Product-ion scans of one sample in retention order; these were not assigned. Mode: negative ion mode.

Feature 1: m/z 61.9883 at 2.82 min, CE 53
61.9883;100%

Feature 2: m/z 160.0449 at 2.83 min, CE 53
57.0348;77%
71.0143;95%
91.9887;100%
105.8488;83%

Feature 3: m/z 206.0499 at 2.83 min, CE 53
63.9627;8%
81.9371;8%
91.9900;11%
115.9720;8%
160.0451;100%

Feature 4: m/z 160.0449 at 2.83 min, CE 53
51.7591;90%
60.2688;84%
66.3641;100%
73.2275;76%
74.9817;87%
85.7214;87%
119.6441;97%

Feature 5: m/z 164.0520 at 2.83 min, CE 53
58.9097;20%
59.0721;26%
91.9873;40%
91.9936;76%
128.0370;100%
138.1289;23%
159.0023;25%

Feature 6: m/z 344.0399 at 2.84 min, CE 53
68.9958;100%
91.9890;4%
112.9869;17%
160.0453;15%

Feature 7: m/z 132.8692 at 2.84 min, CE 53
68.9958;100%
71.9926;7%
112.9874;18%
132.8692;90%

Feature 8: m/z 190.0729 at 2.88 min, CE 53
60.9594;22%
74.0257;25%
79.9579;85%
80.9658;41%
91.9903;100%
93.0281;21%
146.0473;41%
190.0759;24%

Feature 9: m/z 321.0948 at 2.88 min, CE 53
58.9197;16%
79.9581;40%
91.9880;32%
91.9938;40%
97.0218;16%
157.8931;17%
160.0447;100%

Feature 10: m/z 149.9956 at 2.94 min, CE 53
89.0144;17%
91.9915;20%
106.0063;40%
149.9955;100%

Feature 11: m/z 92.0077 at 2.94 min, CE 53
50.2615;77%
58.7031;65%
59.6605;74%
63.1889;71%
77.8238;82%
86.6879;86%
90.0753;100%

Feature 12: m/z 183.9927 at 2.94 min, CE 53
64.8948;3%
68.9958;100%
69.9992;46%
99.9635;4%
112.9871;10%
113.9901;21%

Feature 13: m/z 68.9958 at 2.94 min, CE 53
53.8913;100%

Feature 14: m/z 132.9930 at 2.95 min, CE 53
68.9958;100%
91.9919;14%
112.9871;16%

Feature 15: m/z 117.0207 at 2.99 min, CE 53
73.0298;100%
91.9878;3%
91.9939;6%
99.0099;9%
99.9268;7%
117.0208;23%

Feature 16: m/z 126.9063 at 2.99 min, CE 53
82.9466;5%
126.9066;100%

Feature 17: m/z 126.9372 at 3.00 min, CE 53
82.9467;100%

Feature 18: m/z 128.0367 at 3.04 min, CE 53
56.1795;5%
70.3556;4%
91.9909;5%
95.2379;4%
100.8377;4%
102.0248;5%
105.2552;4%
117.5517;4%
128.0367;100%

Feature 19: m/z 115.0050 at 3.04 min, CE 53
54.2369;39%
56.0964;37%
65.1025;40%
68.9959;100%
71.0140;99%
75.8006;40%
91.9886;95%
113.4858;52%

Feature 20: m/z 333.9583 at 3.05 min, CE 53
91.9881;1%
91.9934;2%
126.9065;100%

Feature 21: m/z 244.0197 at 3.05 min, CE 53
57.8999;14%
99.9270;100%
118.0313;68%
120.0470;26%
147.0335;46%
151.9751;18%
160.0405;18%
162.0566;98%
189.0386;19%
206.0470;47%

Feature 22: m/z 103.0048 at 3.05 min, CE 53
59.0138;100%
61.9883;8%
64.9423;7%
91.9920;9%
103.0051;11%

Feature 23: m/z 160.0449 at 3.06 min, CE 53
50.3875;58%
66.8314;57%
74.4157;64%
91.9898;63%
113.3767;61%
120.0476;100%

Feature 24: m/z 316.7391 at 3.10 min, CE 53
87.8792;3%
126.9065;100%
196.2133;3%
316.7390;27%

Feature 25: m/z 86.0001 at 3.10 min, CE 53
52.7806;5%
53.4170;5%
81.0060;5%
81.9050;6%
86.0002;100%

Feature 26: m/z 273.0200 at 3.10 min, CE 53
59.9112;6%
67.9099;7%
68.9959;100%
72.9914;7%
89.0254;26%
112.9874;16%
256.0003;8%

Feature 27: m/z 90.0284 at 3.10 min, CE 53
55.4510;8%
57.2472;8%
68.3303;9%
69.0654;9%
78.6170;9%
90.0285;100%

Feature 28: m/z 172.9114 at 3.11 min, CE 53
59.0447;8%
88.9250;9%
91.9908;18%
126.9067;100%
146.0785;11%

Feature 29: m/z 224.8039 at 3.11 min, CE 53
91.9880;8%
91.9940;8%
126.9064;100%
224.8041;34%

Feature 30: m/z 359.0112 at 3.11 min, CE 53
91.9897;10%
91.9955;4%
126.9065;100%
219.1801;4%

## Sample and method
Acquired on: Thermo Q Exactive Orbitrap
Run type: pooled QC
Sample: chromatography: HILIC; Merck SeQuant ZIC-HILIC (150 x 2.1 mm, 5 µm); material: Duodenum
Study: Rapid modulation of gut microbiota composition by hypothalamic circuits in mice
